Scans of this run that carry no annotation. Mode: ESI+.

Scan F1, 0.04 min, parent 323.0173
175.0027:2 223.0392:8 251.0341:66 267.0289:2 295.0240:91 304.0244:70 305.0278:15 323.0190:100

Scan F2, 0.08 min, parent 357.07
266.9994:43 267.9989:51 268.9958:100 269.9778:4 270.9751:8 285.0100:24 286.0096:28 287.0064:54 340.0395:4 341.0355:10

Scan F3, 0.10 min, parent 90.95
51.9272:19 57.9608:20 70.9195:16 72.9368:25 74.9364:16 78.9989:100 79.9966:34 83.9968:64 84.9942:37 88.0042:35 88.0201:18 89.0019:25

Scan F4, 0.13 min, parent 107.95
79.0542:3 89.9399:100 93.0697:2

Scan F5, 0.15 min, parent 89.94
55.9700:16 59.9795:14 63.9952:16 70.1046:16 75.0925:14 77.9987:77 78.9989:100 82.9966:21 83.9966:53 87.0040:24 88.0042:94

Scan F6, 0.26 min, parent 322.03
223.0391:6 251.0340:56 295.0238:74 304.0242:100 305.0276:4

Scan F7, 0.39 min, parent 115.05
52.9382:17 53.0724:15 55.0648:20 55.9325:18 58.0844:15 66.8862:18 70.0550:19 84.9570:19 90.9477:18 91.9714:16 94.9713:19 96.9376:100 97.0647:36 102.9478:40 105.9350:29 112.8777:16

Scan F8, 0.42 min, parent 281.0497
119.9509:4 248.9883:4 265.0198:100 266.9987:4

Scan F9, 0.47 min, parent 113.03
54.0460:63 78.0320:78 94.0535:75 95.0493:100 96.1027:80 100.0991:66

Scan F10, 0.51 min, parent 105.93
53.0049:21 56.0715:20 58.9692:19 62.0701:19 73.9449:49 77.8985:23 82.0212:24 87.9446:100 92.0546:22 95.1313:25 95.8819:24 98.9843:24

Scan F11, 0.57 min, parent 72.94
50.3316:76 51.0800:66 51.6249:74 52.3763:84 53.4699:82 53.6218:70 55.9326:87 56.4237:82 61.5393:82 62.5406:78 63.2137:85 66.7843:100 69.7842:85 70.7767:89

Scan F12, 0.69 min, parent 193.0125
54.9124:5 59.9172:6 60.0089:5 65.9413:6 71.0037:5 71.0211:5 86.0088:6 86.1006:5 89.9282:5 89.9379:5 90.9293:5 93.8890:6 104.9153:5 105.0566:6 105.9352:7 119.0491:8 119.9431:9 119.9509:58 120.9648:7 136.0635:6 137.0958:8 148.9744:10 148.9897:16 151.9063:12 155.0675:6 163.0520:6 165.0182:100 166.0383:7 169.9171:8 174.9216:5 175.1479:16 175.1893:5 175.9196:9 182.0031:7

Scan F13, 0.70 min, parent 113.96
56.9939:45 60.9063:46 72.9370:67 76.9125:51 85.8687:43 93.0194:50 102.9482:100 105.9344:54 108.0799:46 110.9847:42

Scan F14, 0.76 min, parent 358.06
119.9510:8 266.9992:17 267.9986:38 268.9956:100 269.9952:89 270.9749:9 271.9746:8 285.0098:8 286.0095:19 287.0061:54 288.0060:45 316.8002:6 334.8116:4 341.0349:5 342.0356:12

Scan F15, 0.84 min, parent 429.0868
208.9534:3 318.9225:18 341.0181:100 359.0287:27

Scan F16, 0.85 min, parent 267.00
250.9680:100

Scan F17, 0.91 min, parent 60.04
50.2235:89 50.4124:95 50.9867:96 51.2067:83 51.9302:95 54.0608:100 57.5081:94 58.0676:83

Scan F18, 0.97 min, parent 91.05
60.9333:17 64.9434:17 65.9185:17 76.9510:15 78.9990:100 79.9963:20 81.9679:15 83.9968:59 84.9943:39 88.0043:48

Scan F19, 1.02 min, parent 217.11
83.0855:2 108.0444:2 111.0441:6 111.0806:4 119.9510:4 155.0704:100 173.0810:45 199.0966:44

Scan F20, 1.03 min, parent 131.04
72.9352:2 79.9964:2 89.9397:4 102.9482:8 112.9559:100 119.9432:3 119.9510:26 119.9751:4 120.0235:5 120.9651:4

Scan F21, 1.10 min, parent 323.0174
175.0025:1 223.0393:5 251.0342:41 267.0294:1 295.0240:56 304.0244:38 305.0279:8 323.0190:100

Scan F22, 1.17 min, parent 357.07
266.9996:55 267.9991:67 268.9960:100 269.9781:5 270.9750:8 285.0101:28 286.0097:39 287.0065:53 340.0392:7 341.0355:10

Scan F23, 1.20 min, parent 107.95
79.0542:3 89.9399:100 93.0698:2

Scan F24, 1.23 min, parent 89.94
57.9739:9 62.0512:9 68.9934:20 71.0485:7 77.9988:100 78.9989:70 82.9965:47 83.9967:30 87.0041:44 88.0043:61

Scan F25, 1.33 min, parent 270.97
68.0196:12 74.9693:9 75.0302:10 88.9342:11 93.1286:9 109.0761:15 109.1479:10 111.8564:9 112.0883:9 119.9509:86 158.8065:11 166.9819:13 180.8679:12 190.9397:45 211.1479:12 218.9282:10 219.2083:12 227.1844:10 229.8603:20 242.8669:9 243.0287:14 252.8285:44 253.0613:12 253.9638:100 254.9607:57 254.9708:18 257.0531:14 270.9733:19

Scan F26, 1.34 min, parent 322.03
223.0391:7 251.0341:65 295.0239:89 304.0242:100 305.0275:4 322.0348:2

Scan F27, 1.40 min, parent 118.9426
90.9478:99 95.9888:81 102.9477:93 105.9348:100

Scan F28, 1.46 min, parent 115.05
55.9324:43 55.9886:36 74.9749:34 83.8838:53 85.0071:41 85.0394:77 90.0316:40 92.9124:42 96.0922:38 96.9376:100 97.0395:63 103.0919:39 105.0958:38

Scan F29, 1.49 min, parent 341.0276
119.9511:4 322.0349:10 323.0189:56 324.0075:8 324.9867:100

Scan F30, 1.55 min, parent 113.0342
56.9171:29 57.0210:100 70.9764:27 72.0265:31 76.8829:33 89.9768:37 91.0451:36 95.0491:74 95.0851:37

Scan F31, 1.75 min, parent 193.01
54.9106:5 64.9645:4 74.9567:5 95.0858:5 99.0377:5 105.9350:9 119.9510:51 120.0235:8 120.0521:6 137.0598:7 164.0649:5 165.0183:100 169.9176:7 170.9147:8 175.0031:9 175.1484:14 175.9196:10

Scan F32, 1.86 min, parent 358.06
119.9510:5 266.9993:18 267.9988:32 268.9958:100 269.9953:73 270.9749:8 271.9745:5 285.0100:10 286.0093:17 287.0063:54 288.0060:42 316.8002:6 334.8108:4 341.0350:4 342.0356:10

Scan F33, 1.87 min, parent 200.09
69.9284:2 85.0068:2 102.9483:4 108.0443:100 109.9202:2 112.0300:3 112.8803:2 119.9510:28 120.0237:4 128.9496:3 160.0780:2 169.9561:2 171.0916:37 172.0996:25 182.0600:10 182.0850:3 184.0137:2 184.0756:8

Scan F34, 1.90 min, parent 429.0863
208.9534:4 318.9225:21 341.0181:100 359.0288:28

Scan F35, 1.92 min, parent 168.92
52.9261:8 56.0165:10 64.9949:8 73.9255:10 78.0146:8 84.9580:9 90.0389:10 91.0126:8 102.9486:13 107.0633:8 119.9431:17 119.9510:100 120.0239:13 121.8776:10 123.0024:8 123.0803:13 124.9558:9 127.0390:24 147.9358:11 150.9146:31 151.0753:22 151.1118:12

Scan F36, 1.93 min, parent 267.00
250.9679:100

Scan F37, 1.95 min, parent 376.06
119.9510:4 323.0183:16 341.0291:100 349.0819:2 359.0396:51 360.0636:24

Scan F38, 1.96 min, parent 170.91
57.9490:8 58.9028:8 80.0033:8 94.0976:8 102.9479:12 107.0951:12 110.9876:8 113.9636:24 116.0534:9 119.9510:100 125.9502:8 126.9718:14 129.9584:62 131.0900:9 142.9670:32 143.9504:12 143.9741:47 147.9690:31 152.9035:45 153.0907:16 155.9740:38 157.9647:11 158.9533:9

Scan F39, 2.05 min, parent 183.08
105.0335:100 119.9509:8 137.9642:47 138.9720:35 141.9586:2 155.9747:8 156.9827:6 164.9039:10

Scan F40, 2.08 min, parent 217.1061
111.0441:6 111.0804:4 119.9510:3 155.0703:100 173.0808:44 199.0965:46

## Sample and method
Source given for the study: environmental samples
MS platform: LTQ Orbitrap Velos Pro
Study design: Stream water from hydraulic-fracturing-impacted and unimpacted streams was amended with the biocide DBNPA and incubated in microcosms. The study looks for DBNPA degradation products and brominated by-products over time in biotic and abiotic microcosms.
Sample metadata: time: day 0; treatment: DBNPA biocide; material: stream water; microcosm type: biotic; setting: East Elk stream; health: hydraulic fracturing unimpacted
Study: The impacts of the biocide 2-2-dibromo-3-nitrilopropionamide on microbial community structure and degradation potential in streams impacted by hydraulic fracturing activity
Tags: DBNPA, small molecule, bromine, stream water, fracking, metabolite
